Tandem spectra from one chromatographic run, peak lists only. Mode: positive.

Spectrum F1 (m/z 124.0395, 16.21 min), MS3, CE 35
78.0341/30
80.0496/44
124.0395/100

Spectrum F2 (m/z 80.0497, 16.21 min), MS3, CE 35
53.0391/16
53.5435/5
66.4015/5
80.0498/100

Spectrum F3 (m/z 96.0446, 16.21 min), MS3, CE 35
50.0609/7
78.0338/10
96.0445/100

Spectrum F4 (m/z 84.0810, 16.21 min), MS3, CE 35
55.0545/10
56.0497/60
84.0810/100

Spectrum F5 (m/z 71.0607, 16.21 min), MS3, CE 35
54.2896/24
55.0295/35
56.0371/43
71.0608/100

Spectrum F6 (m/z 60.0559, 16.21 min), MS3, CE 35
51.7182/100

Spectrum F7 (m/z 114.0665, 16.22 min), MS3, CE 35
55.0593/100
57.4566/84
69.1216/84
76.6767/89
77.2143/85
77.2501/95
84.2690/94
92.8039/99
94.5384/87
104.0697/85

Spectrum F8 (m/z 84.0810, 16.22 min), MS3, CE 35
55.0547/7
56.0498/61
61.5865/5
84.0810/100

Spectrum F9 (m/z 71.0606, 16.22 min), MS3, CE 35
52.1268/22
56.0373/32
71.0606/100

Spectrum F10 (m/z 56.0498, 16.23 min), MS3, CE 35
56.0380/100

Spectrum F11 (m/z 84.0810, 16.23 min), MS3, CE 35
52.0983/80
52.1658/90
56.7050/100
58.2545/88
60.7137/84
66.0100/89
66.2099/78
66.2239/82
71.2313/81
71.4569/90

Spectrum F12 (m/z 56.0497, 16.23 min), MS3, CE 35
51.9985/100

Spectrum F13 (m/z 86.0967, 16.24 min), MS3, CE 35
52.7116/35
53.0379/31
86.0968/100

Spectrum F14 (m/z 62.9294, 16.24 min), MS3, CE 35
62.9292/100

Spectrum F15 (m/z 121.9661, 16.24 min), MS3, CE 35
52.1574/70
62.9297/100
72.6300/81

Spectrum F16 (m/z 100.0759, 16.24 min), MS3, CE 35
56.0498/25
87.3968/21
100.0755/100

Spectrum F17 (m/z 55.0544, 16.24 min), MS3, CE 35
51.2792/100

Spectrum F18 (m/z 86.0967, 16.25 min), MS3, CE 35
51.3251/92
56.6561/90
56.8019/90
58.4058/96
60.7854/87
62.9266/93
72.9343/100
73.6034/87
76.1586/91
78.7834/93

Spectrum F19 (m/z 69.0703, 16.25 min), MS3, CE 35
51.8100/83
52.4476/87
52.9221/87
56.6708/90
59.9097/100
61.2382/95
61.9566/94
63.0315/83
65.0303/97
66.6794/93

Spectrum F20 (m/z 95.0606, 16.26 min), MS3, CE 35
53.0644/16
68.0505/23
91.5049/17
95.0605/100

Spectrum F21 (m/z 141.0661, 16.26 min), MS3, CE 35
51.4711/90
52.7656/90
53.8764/100
54.7933/91
58.1202/94
69.9008/84
84.7509/93

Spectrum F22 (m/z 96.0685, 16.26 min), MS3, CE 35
54.0343/100
62.5836/57
96.0689/70

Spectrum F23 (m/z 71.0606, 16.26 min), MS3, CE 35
50.0962/31
52.1899/28
53.5402/27
56.0373/33
56.0784/27
61.7479/28
65.3935/28
65.6918/27
67.7015/27
71.0606/100

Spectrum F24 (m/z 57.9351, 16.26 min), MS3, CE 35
51.1771/35
51.3714/29
53.3798/28
54.3724/33
54.5044/31
55.0142/37
57.9352/100

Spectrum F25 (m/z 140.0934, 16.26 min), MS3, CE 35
59.8948/77
71.0605/100

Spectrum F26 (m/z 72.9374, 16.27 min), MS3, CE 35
58.0749/98
71.0711/100

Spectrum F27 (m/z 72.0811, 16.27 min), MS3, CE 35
51.1153/100
54.7253/78
54.7615/93
56.3514/78
57.9971/75
60.8522/82
61.7563/77
63.9301/90
67.7494/85
68.2666/85

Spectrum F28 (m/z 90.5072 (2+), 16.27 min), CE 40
56.9650/15
57.9350/100
59.4494/14
72.0810/57
74.9378/18
97.0100/23
115.9643/58
116.9725/50
133.9748/22
178.2826/18

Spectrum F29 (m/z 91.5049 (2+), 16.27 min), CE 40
50.5934/31
52.2973/38
59.9307/100
60.2367/36
76.9331/51
117.9596/94
151.6947/38
178.2734/85

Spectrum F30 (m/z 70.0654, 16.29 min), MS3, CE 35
50.3761/7
54.5311/7
56.9701/8
56.9964/7
58.4922/6
62.9420/7
64.1726/7
65.1937/6
67.6492/7
70.0652/100

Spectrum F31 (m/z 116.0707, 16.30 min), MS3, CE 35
80.4686/100
96.7626/91
104.1271/87

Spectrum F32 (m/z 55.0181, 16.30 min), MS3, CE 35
50.3144/75
52.3523/73
52.6141/100
53.2893/73

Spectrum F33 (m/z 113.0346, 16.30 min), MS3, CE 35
51.1816/88
52.9729/88
54.2522/91
72.2207/90
78.9540/88
79.8447/86
87.6595/90
87.9713/85
99.6599/93
102.8374/100

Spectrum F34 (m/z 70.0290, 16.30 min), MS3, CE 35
50.8630/89
52.7985/99
56.5693/96
59.2553/84
59.3653/81
60.6352/99
60.6430/98
61.7063/85
63.6965/100
68.4423/81

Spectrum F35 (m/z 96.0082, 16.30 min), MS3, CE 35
52.0583/77
56.2489/83
60.7720/81
62.7653/100
65.7746/80
76.1099/84
81.5505/90
81.7031/84
83.1519/76
86.5778/76

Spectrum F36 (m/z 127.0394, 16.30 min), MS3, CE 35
56.3183/27
59.5226/25
62.4933/25
64.9303/25
68.4374/25
90.4728/28
93.3318/27
115.5776/25
121.3607/28
127.0394/100

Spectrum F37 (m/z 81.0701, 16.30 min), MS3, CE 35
51.3248/78
52.6736/82
53.3890/76
54.7747/84
58.0727/86
58.5992/76
59.2140/78
61.3226/87
71.2865/77
74.1627/100

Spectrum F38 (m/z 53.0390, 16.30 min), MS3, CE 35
50.4304/94
50.7322/89
51.1457/100
51.2099/74

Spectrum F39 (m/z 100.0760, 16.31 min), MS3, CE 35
53.5745/27
56.0497/43
72.0824/31
100.0762/100

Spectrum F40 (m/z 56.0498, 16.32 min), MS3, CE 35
51.3857/100

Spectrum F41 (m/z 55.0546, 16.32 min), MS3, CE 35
50.7963/87
51.0864/100
52.6119/80
52.7644/91

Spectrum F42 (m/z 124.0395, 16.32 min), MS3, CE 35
54.5019/11
57.0007/10
78.0342/27
80.0500/48
85.8469/9
96.0447/15
124.0398/100

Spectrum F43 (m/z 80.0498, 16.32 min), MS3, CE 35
53.0391/16
80.0496/100

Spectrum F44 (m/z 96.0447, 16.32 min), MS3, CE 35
68.0495/10
78.0345/10
84.1126/9
87.7842/9
96.0446/100

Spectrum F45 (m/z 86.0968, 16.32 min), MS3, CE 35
51.0204/80
51.1168/92
52.4814/88
54.2570/81
56.0770/92
56.5456/82
63.1350/100
68.9087/80
73.4256/88
77.0094/85

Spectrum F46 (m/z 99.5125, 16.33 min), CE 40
99.0557/100

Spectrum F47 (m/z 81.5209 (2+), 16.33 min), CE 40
54.0340/19
56.9651/100
57.2184/13
58.2722/13
58.5049/58
67.5101/25
79.0546/32
110.1952/12
119.3228/14
141.4350/12

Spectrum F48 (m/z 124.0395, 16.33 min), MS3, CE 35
61.2833/13
70.1160/9
78.0343/32
80.0501/44
111.6924/10
124.0397/100

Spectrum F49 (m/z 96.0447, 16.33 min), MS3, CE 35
68.0498/15
75.6109/11
78.0338/23
93.0707/9
96.0446/100

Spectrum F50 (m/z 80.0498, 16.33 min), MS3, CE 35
53.0389/18
56.3998/5
80.0498/100

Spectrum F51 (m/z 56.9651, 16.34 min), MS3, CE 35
53.9759/100
54.0629/99
56.9650/95

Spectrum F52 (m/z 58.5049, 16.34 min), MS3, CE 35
50.1681/82
50.2034/69
51.0326/73
54.7773/100
56.9376/86

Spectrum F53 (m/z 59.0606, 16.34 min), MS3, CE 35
52.0867/86
52.2623/93
53.6155/92
53.8332/100
54.0021/86
54.3870/97
54.8214/95

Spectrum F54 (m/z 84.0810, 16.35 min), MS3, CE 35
55.0546/7
56.0497/51
82.0653/4
84.0810/100

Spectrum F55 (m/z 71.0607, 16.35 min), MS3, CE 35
55.0295/34
56.0375/36
62.3578/25
71.0609/100

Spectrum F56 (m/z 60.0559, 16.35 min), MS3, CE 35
50.0255/100
51.4016/86
51.8676/99
52.4729/86
53.4878/83
54.4449/87
54.7447/88
56.9840/93

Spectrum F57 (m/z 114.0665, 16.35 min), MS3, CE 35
86.9527/90
103.6780/100
112.4207/99

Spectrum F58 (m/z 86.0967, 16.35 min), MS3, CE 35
86.0968/100

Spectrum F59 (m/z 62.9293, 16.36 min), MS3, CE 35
62.9294/100

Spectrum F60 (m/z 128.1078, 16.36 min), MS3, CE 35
73.9816/91
105.1808/100

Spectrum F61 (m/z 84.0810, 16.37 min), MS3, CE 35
55.0546/10
56.0497/57
67.0550/6
82.0652/5
84.0810/100

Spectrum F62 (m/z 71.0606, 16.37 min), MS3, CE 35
55.0295/32
56.0373/27
71.0608/100

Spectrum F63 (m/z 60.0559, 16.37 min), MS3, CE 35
50.8379/87
53.4827/92
53.6605/95
53.9734/90
54.9117/77
56.1371/100

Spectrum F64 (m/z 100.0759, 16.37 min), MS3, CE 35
56.0500/51
75.9701/27
100.0763/100

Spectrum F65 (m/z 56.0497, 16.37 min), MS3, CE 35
55.0787/100

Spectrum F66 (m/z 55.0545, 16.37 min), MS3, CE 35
51.3447/100

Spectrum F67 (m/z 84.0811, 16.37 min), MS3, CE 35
53.5885/92
55.3473/85
61.5736/100
62.6680/92
66.9510/89
69.6536/99
69.7922/90
71.2241/91
73.9602/93
81.6341/88

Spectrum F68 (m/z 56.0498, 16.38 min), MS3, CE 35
52.4450/98
52.7710/100
52.9484/89
54.4102/93

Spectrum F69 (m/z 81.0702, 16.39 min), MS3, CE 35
52.4050/78
53.9943/90
55.8643/90
58.4806/85
58.7691/80
62.2798/85
66.7453/78
72.9234/100
74.0454/84
74.4314/78

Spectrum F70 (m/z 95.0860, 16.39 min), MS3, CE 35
53.9763/92
54.7399/91
57.9054/85
63.9739/100
79.2035/97
83.8372/87
85.7514/91
88.5718/95
91.9201/85
92.8966/89

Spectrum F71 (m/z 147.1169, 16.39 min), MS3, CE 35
54.6252/54
105.0707/100
107.0658/54

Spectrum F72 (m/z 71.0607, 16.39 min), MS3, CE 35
55.0300/81
56.0374/84
71.0605/100

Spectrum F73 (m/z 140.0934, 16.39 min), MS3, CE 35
71.0610/100

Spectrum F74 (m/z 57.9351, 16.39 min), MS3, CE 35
50.7967/29
51.0081/35
51.5211/31
53.6725/31
56.1142/29
57.9353/100

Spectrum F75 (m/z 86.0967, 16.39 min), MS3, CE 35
55.2855/74
58.3402/75
63.3389/100
66.3082/89
67.1596/85
75.8679/82
78.1952/85
78.5211/81
83.0655/90
83.6084/74

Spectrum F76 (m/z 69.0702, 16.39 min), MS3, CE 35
50.4647/85
53.3337/71
57.1222/71
59.6526/76
59.9554/78
63.0227/73
63.5205/100
63.5754/72
64.8527/82
66.5410/87

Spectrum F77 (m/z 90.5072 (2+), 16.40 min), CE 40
56.9652/15
57.9351/100
72.0811/67
93.7844/11
108.5180/14
115.9643/67
116.9723/48
133.9748/26
178.2721/14
178.2863/20

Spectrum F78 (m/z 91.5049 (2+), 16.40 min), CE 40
59.9305/100
77.8222/28
89.0027/42
97.9041/28
117.9598/53
118.9677/39
153.6620/29
178.2750/87
181.8041/31

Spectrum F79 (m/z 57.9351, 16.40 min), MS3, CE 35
50.7237/78
50.8054/71
51.8187/75
53.1618/75
54.4164/71
55.7178/100
55.8193/77
57.9356/75

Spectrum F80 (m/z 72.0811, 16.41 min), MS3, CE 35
53.7792/72
54.9715/72
59.7351/100
60.4113/81
61.0026/74
61.4425/73
65.5140/84
67.5135/68
69.5763/85
69.6378/70

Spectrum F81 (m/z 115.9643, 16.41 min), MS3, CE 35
74.9378/100
90.1632/68
104.1396/65

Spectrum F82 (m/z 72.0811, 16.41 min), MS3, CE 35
55.0548/52
57.0577/67
72.0813/100

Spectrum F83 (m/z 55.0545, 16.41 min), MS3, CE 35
51.1300/100
51.8706/83
53.2670/79

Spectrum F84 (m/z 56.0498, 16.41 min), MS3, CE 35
51.0177/84
52.1998/100

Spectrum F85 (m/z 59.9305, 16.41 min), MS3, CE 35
50.2259/99
54.4066/94
55.1223/100

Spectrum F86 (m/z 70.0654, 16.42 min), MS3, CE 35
52.3825/6
53.0551/6
55.1646/7
58.0303/7
60.0134/7
61.4404/7
61.6614/6
64.5410/6
67.5336/6
70.0653/100

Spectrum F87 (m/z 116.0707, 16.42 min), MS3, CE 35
61.6457/94
96.8321/100

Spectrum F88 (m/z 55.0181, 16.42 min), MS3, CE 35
50.4186/100

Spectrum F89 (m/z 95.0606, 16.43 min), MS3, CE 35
54.0343/23
68.0498/27
95.0606/100

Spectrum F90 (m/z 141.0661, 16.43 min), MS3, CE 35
70.6132/81
84.8283/78
95.0603/100
112.4888/78

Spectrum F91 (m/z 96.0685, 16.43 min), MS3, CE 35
54.0340/100

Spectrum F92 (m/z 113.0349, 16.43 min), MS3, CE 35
51.9120/89
61.9934/80
77.4739/79
99.9955/100

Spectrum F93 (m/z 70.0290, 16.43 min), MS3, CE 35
57.5576/100

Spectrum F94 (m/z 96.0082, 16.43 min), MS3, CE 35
58.4811/93
59.0981/77
63.4665/81
68.1401/85
68.5962/83
81.4570/80
81.4708/76
83.6669/82
86.4188/100
89.9168/85

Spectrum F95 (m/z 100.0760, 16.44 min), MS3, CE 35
52.8694/23
53.2579/25
56.0499/28
62.8337/26
63.9623/23
66.8078/24
75.2333/23
90.4715/23
91.7554/26
100.0760/100

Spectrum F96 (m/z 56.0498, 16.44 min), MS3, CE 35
50.5493/78
50.5548/86
50.9011/82
51.9798/100
53.3480/69
54.4255/81
54.4636/76
54.4965/72
56.0499/84

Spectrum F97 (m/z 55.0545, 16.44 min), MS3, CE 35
50.0739/81
50.6046/97
51.9810/88
53.2183/100

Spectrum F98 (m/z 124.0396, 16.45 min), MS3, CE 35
59.3342/11
67.8356/9
72.7326/9
78.0344/23
80.0495/48
96.0451/10
124.0392/100

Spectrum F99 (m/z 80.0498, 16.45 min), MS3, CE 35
53.0391/18
80.0498/100

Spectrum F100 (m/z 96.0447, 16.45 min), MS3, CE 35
53.7766/10
68.0497/11
78.0338/17
96.0446/100

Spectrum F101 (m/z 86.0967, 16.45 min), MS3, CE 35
50.2430/87
54.8358/74
57.6413/74
58.0692/76
59.2222/72
60.7773/94
60.9932/79
61.1268/83
64.3540/73
82.8184/100

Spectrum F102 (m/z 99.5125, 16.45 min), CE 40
57.0449/95
59.0817/100
86.9983/97

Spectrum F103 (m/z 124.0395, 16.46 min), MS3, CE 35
77.5431/11
78.0341/32
80.0501/56
83.0607/11
88.8948/12
96.0447/17
96.4107/10
124.0391/100

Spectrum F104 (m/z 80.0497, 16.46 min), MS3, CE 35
53.0389/13
80.0497/100

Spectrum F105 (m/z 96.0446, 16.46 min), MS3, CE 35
68.0500/10
71.2141/8
78.0340/10
87.3644/9
96.0446/100

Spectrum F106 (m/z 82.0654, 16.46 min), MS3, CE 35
63.5546/75
77.9635/100

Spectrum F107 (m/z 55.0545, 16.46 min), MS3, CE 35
55.3000/98
55.4263/100
55.4725/97

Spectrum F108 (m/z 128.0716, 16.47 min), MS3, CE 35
68.3739/100
77.6546/91

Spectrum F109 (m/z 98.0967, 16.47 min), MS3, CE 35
55.0551/44
70.0658/53
84.8547/47
98.0972/100

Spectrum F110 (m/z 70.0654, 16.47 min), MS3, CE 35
50.5853/76
52.0092/90
52.2375/87
53.4713/85
56.3452/81
56.8457/84
57.4557/88
60.3509/81
61.9319/91
62.0633/100

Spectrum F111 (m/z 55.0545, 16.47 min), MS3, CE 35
51.0497/100

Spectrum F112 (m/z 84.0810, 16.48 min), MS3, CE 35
55.0545/10
55.8758/4
56.0498/57
67.8725/5
81.8850/4
82.0652/7
84.0808/100

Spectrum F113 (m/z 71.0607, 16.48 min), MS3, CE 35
52.5188/34
55.0293/47
56.0372/51
63.3343/32
71.0606/100

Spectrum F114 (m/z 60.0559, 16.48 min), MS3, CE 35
52.0276/82
52.5828/100
53.9615/100
56.3505/86
57.1498/84
57.2557/97
58.2728/93
58.4120/99

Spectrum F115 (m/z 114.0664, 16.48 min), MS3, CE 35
68.9802/100
95.6606/92

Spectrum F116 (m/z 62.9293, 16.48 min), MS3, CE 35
53.5762/43
62.9296/100

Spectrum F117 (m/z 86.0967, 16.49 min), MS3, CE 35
59.3853/29
75.0225/28
86.0967/100

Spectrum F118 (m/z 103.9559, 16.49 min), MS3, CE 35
50.1016/83
60.9029/87
61.0941/100
61.2144/90
62.9292/97
70.5832/98
76.5832/84
76.9971/96
83.9646/89
98.3867/91

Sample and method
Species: Homo sapiens
Acquired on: Thermo Fusion Tribrid Orbitrap
Extract: 80% methanol with 0.1% formic acid
Material: feces
Sample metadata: treatment: defined diet; chromatography: Reversed phase; BEH C18 column (2.1 × 100 mm, 1.7 µm particle size; )
Data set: Global profiling for human feces
Accession: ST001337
